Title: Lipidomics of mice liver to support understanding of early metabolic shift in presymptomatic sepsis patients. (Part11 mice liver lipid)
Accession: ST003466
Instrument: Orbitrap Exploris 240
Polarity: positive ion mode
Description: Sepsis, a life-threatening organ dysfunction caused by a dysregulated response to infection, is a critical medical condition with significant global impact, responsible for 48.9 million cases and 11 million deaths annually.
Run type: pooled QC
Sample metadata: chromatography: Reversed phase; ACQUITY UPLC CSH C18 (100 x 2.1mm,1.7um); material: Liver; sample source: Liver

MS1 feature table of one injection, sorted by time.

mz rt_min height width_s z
571.283 0.71 5.9e5 3 -
267.001 0.72 3.2e6 3 -
268.999 0.72 1.5e6 3 -
627.385 0.73 1.2e6 3 -
446.254 0.74 3.4e6 4 1
483.249 0.74 2.1e6 3 -
851.397 0.74 1.8e6 3 -
486.267 0.74 1.8e6 5 -
277.107 0.74 1.4e6 3 -
441.208 0.74 1.3e6 3 -
388.394 0.74 7.6e5 29 -
502.316 0.75 5.7e6 4 1
516.332 0.75 3.4e6 3 1
736.353 0.75 2.9e6 3 1
299.121 0.75 1.8e6 3 -
279.123 0.75 1.7e6 3 -
500.301 0.75 1.3e6 4 -
910.492 0.75 1.2e6 3 -
227.450 0.75 1.2e6 5 -
325.027 0.76 2.0e6 3 -
473.265 0.76 1.8e6 5 -
223.064 0.76 1.8e6 4 -
250.119 0.77 4.5e6 2 -
514.297 0.77 1.7e6 5 1
483.646 0.77 5.6e5 3 -
458.287 0.78 6.4e5 2 -
530.311 0.78 4.2e5 3 -
413.073 0.80 5.1e5 5 -
429.227 0.80 4.5e5 3 -
219.187 0.81 1.1e6 3 1
455.786 0.81 3.8e5 3 -
355.070 0.82 1.7e6 6 1
273.185 0.82 4.0e5 5 -
436.149 0.84 7.5e5 5 1
470.290 0.87 1.7e6 3 1
245.111 0.87 1.5e6 3 1
397.201 0.87 6.3e5 3 1
414.228 0.87 5.6e5 3 -
373.080 0.87 4.3e5 7 1
299.062 0.88 4.2e6 3 -
225.043 0.88 2.7e6 3 -
224.062 0.88 2.1e6 3 1
225.060 0.88 1.9e6 3 -
298.082 0.88 1.3e6 3 -
281.051 0.88 1.3e6 3 -
315.093 0.88 9.2e5 3 1
640.393 0.88 8.8e5 4 2
353.049 0.88 8.6e5 4 1
300.061 0.88 8.3e5 3 -
399.045 0.88 8.0e5 3 1
299.078 0.88 7.9e5 3 1
567.364 0.88 6.7e5 3 1
227.022 0.88 6.7e5 3 -
248.059 0.88 6.6e5 3 -
301.058 0.88 5.7e5 3 1
332.120 0.88 5.3e5 3 1
207.032 0.88 3.9e5 3 -
566.324 0.88 3.7e5 3 1
337.075 0.89 2.2e6 4 1
506.267 0.89 1.3e6 3 1
433.178 0.89 1.2e6 3 1
542.324 0.89 9.3e5 3 1
266.150 0.89 8.4e5 3 1
210.087 0.89 6.9e5 3 -
704.515 0.89 3.7e5 4 1
660.489 0.90 4.4e5 4 1
616.463 0.91 4.5e5 5 1
428.389 0.92 3.9e5 3 1
572.437 0.93 5.3e5 5 1
518.324 0.94 1.5e6 5 1
528.411 0.94 5.9e5 5 1
484.384 0.96 5.4e5 8 1
590.322 0.99 1.7e6 3 1
652.292 0.99 6.5e5 3 1
429.089 0.99 5.7e5 5 1
447.100 0.99 5.2e5 5 1
510.168 1.00 1.0e6 5 1
850.543 1.00 7.6e5 5 1
718.531 1.00 4.6e5 4 1
442.295 1.00 3.8e5 3 -
468.308 1.00 3.6e5 3 -
487.092 1.00 3.6e5 5 1
674.505 1.01 5.5e5 5 1
566.322 1.03 1.4e6 3 1
430.404 1.03 1.3e6 3 -
630.478 1.03 5.3e5 3 1
357.049 1.03 5.2e5 3 1
472.342 1.03 4.2e5 3 -
781.981 1.03 4.1e5 5 -
355.285 1.04 4.0e5 10 -
494.324 1.05 2.8e6 5 1
586.453 1.05 7.6e5 5 -
275.201 1.05 7.0e5 3 -
478.176 1.05 7.0e5 4 -
446.399 1.05 4.8e5 3 -
207.033 1.06 3.9e6 3 -
283.047 1.06 2.7e6 4 -
542.322 1.06 1.9e6 3 1
420.154 1.06 1.8e6 4 1
229.001 1.06 1.0e6 4 -
604.292 1.06 9.1e5 3 -
303.055 1.06 7.8e5 3 -
473.064 1.06 7.6e5 4 -
267.036 1.06 7.2e5 3 -
542.426 1.06 7.0e5 3 -
228.022 1.06 6.4e5 3 -
250.056 1.06 6.0e5 3 -
227.022 1.07 5.2e6 3 -
282.050 1.07 4.3e6 3 -
406.138 1.07 4.0e6 3 1
570.355 1.07 2.2e6 3 1
226.042 1.07 2.2e6 3 -
448.186 1.07 2.1e6 4 1
227.040 1.07 2.0e6 3 -
203.086 1.07 1.8e6 3 -
322.077 1.07 1.8e6 3 1
283.031 1.07 1.8e6 3 -
393.105 1.07 1.6e6 3 -
341.108 1.07 1.4e6 4 -
250.038 1.07 1.2e6 4 -
375.096 1.07 7.9e5 3 -
440.358 1.07 7.0e5 5 -
229.019 1.07 6.6e5 3 -
249.058 1.07 6.6e5 5 -
227.452 1.07 6.2e5 5 -
209.011 1.07 5.8e5 3 -
396.332 1.07 5.7e5 4 -
455.101 1.07 4.7e5 4 -
209.030 1.07 4.6e5 3 -
208.033 1.07 4.4e5 3 -
438.165 1.07 4.2e5 5 -
209.102 1.07 4.2e5 4 -
452.278 1.09 5.8e5 3 -
454.374 1.10 6.4e5 3 -
498.400 1.10 5.6e5 6 -
549.044 1.10 5.1e5 5 -
335.279 1.10 4.3e5 3 -
564.296 1.10 3.9e5 2 -
478.293 1.12 3.0e6 3 1
424.342 1.12 1.6e6 3 1
528.308 1.12 4.0e5 3 -
410.348 1.13 5.1e5 4 1
510.168 1.13 3.8e5 5 -
482.324 1.15 5.0e5 4 1
431.068 1.16 1.3e6 5 1
471.060 1.16 9.9e5 4 1
400.415 1.16 8.4e5 3 1
487.035 1.16 5.7e5 4 1
466.105 1.16 4.1e5 5 1
406.120 1.17 4.6e5 3 1
214.918 1.17 3.6e5 37 -
449.079 1.20 3.7e5 3 1
282.279 1.23 1.8e6 3 1
300.290 1.23 1.2e6 3 1
521.118 1.23 8.2e5 4 1
584.187 1.23 6.6e5 4 1
302.224 1.23 5.3e5 3 1
561.111 1.23 4.4e5 4 1
284.331 1.28 5.8e5 4 1
330.337 1.28 5.0e5 3 1
370.295 1.29 5.9e5 4 1
572.371 1.29 4.7e5 4 1
400.342 1.32 6.2e5 4 1
309.242 1.33 8.3e5 5 1
544.338 1.33 5.1e5 4 1
293.247 1.33 4.3e5 4 -
518.322 1.34 4.5e6 3 1
634.291 1.34 1.7e6 3 1
580.292 1.34 9.5e5 4 1
482.137 1.34 9.0e5 3 1
534.295 1.34 8.6e5 3 1
447.099 1.34 8.2e5 3 1
442.368 1.34 5.2e5 3 1
302.305 1.34 5.2e5 3 -
510.168 1.34 5.1e5 3 1
580.360 1.34 3.6e5 4 -
606.296 1.35 4.0e5 3 -
449.079 1.37 5.7e6 3 1
431.068 1.37 3.3e6 4 -
494.137 1.37 2.9e6 2 -
433.065 1.37 8.6e5 2 1
415.036 1.37 7.8e5 2 -
496.134 1.37 7.1e5 2 -
466.105 1.38 1.8e6 3 -
426.358 1.39 1.4e6 3 -
506.173 1.40 2.7e6 4 -
241.074 1.40 2.3e6 5 -
488.111 1.40 2.2e6 6 -
207.033 1.41 5.7e6 5 -
226.042 1.41 4.3e6 3 -
283.048 1.41 4.1e6 4 -
283.030 1.41 3.9e6 3 -
375.095 1.41 3.8e6 5 -
322.077 1.41 3.7e6 3 -
462.147 1.41 3.5e6 3 -
250.038 1.41 3.0e6 3 -
227.040 1.41 2.8e6 4 -
229.001 1.41 2.5e6 3 -
341.109 1.41 2.3e6 5 -
547.083 1.41 2.0e6 4 -
